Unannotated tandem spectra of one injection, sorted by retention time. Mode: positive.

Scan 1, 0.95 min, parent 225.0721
184.0456:99 179.0403:446 161.0297:992 160.0457:99 143.0191:38 142.0351:999 137.0297:100 124.0244:120 119.0191:671 101.0084:165

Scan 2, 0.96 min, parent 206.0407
183.0245:150 181.0288:51 164.0303:51 163.0184:81 160.0456:104 146.0195:40 142.0350:999 124.0243:107 119.0190:148 101.0083:44

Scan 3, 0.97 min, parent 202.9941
180.0418:340 179.9782:999 162.0312:726 161.9681:680 161.0298:237 143.0362:532 135.9886:275 120.9650:590 120.0199:622 119.0190:558

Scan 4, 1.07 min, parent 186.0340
181.0288:585 163.0183:999 162.9675:202 144.9570:143 133.9648:168 132.9570:202 116.9620:141 115.9542:184 100.9671:146 75.9357:96

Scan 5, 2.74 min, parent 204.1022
204.1022:999 186.0345:25 181.0289:121 180.9978:17 176.1073:184 163.0184:215 139.9826:9 134.9970:7

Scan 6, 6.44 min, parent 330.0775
302.1017:31 285.0210:788 284.0926:35 193.8919:33 156.0115:999 130.0165:33 108.0447:158 92.0496:44 81.0383:27 68.0501:30

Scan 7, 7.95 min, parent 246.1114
246.1111:999 231.0863:59 230.0798:31 230.0082:27 223.1177:29 197.0667:65 171.0140:44 157.0637:68 153.0040:31 131.0607:34

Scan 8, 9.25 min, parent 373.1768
328.1187:166 322.2241:10 300.0869:999 282.0758:151

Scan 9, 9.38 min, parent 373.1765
328.1180:180 300.0869:999 282.0760:163

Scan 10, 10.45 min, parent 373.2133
300.1234:127 286.1076:259 268.0970:518 74.0968:999

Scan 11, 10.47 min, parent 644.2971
300.1232:484 286.1076:435 268.0970:999

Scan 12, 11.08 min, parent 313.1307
313.1310:999 286.1079:31 285.1352:26 285.1003:143 268.0969:80 257.1043:20 241.1098:261 240.1021:64 213.1147:40 212.1071:18

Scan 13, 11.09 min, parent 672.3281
314.1389:392 286.1075:360 268.0970:999

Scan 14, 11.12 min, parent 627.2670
314.1350:968 313.1310:851 312.1273:23 286.1075:536 285.0990:39 269.1016:40 268.0970:999 242.1133:69 241.1101:103 212.1070:23

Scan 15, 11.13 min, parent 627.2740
314.1349:980 313.1310:878 312.1266:24 286.1074:544 285.1011:46 269.1010:29 268.0971:999 242.1134:64 241.1094:102 240.1023:25

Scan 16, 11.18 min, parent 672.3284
314.1388:461 286.1075:447 268.0970:999

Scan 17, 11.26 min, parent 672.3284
314.1392:481 286.1077:427 276.2409:15 268.0972:999 227.0940:15 115.0753:13 71.0572:15

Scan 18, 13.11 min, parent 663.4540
607.3941:216 582.9910:74 551.3299:407 495.2675:999 439.2027:674 385.0692:65 383.1407:451 327.0798:223 147.1163:71 57.0706:239

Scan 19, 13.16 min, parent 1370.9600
953.7090:76 790.3694:73 663.4595:372 607.3905:238 551.3295:452 495.2660:999 439.2039:648 383.1401:216 327.0768:73 57.0705:94

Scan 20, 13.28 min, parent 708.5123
663.4572:280 607.3937:423 574.4470:40 551.3286:441 495.2663:999 439.2041:450 383.1410:282 364.4106:31 327.0802:70 57.0705:137

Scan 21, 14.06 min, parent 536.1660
415.0378:102 359.0291:94 344.9770:133 299.0620:999 281.0514:136 239.0952:97 167.0555:320 149.0451:206 91.0574:193 73.0472:107

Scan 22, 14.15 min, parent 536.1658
415.0374:99 359.0289:81 344.9770:123 299.0620:999 281.0512:165 239.0953:89 167.0556:312 149.0450:215 91.0575:173 73.0472:90

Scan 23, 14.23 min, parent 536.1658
415.0372:112 359.0289:76 344.9771:114 299.0620:999 281.0513:168 239.0952:75 167.0556:278 149.0450:207 91.0574:160 73.0471:100

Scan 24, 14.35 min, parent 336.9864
268.9986:46 254.9830:87 186.9955:578 172.9799:184 104.9924:999 90.9767:111

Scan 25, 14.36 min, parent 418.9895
385.3571:23 337.1813:29 314.8461:21 268.9981:140 254.9826:128 186.9955:766 172.9797:153 104.9924:999 92.9732:21 90.9766:77

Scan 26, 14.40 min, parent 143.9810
120.9649:210 100.0335:54 91.0281:93 89.0213:52 88.0233:572 84.0448:32 80.0161:93 79.0181:999 70.0130:260 56.9653:171

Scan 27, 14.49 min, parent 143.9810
120.9650:47 100.0334:32 91.0279:98 89.0212:42 88.0233:433 80.0161:86 79.0181:999 70.0129:267 61.0077:20 56.9653:146

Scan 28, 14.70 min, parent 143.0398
120.0237:57 102.0131:11 88.0233:361 79.0181:999 70.0130:304 61.0077:25 56.9653:87

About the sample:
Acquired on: Q Exactive
Run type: pooled QC
Method: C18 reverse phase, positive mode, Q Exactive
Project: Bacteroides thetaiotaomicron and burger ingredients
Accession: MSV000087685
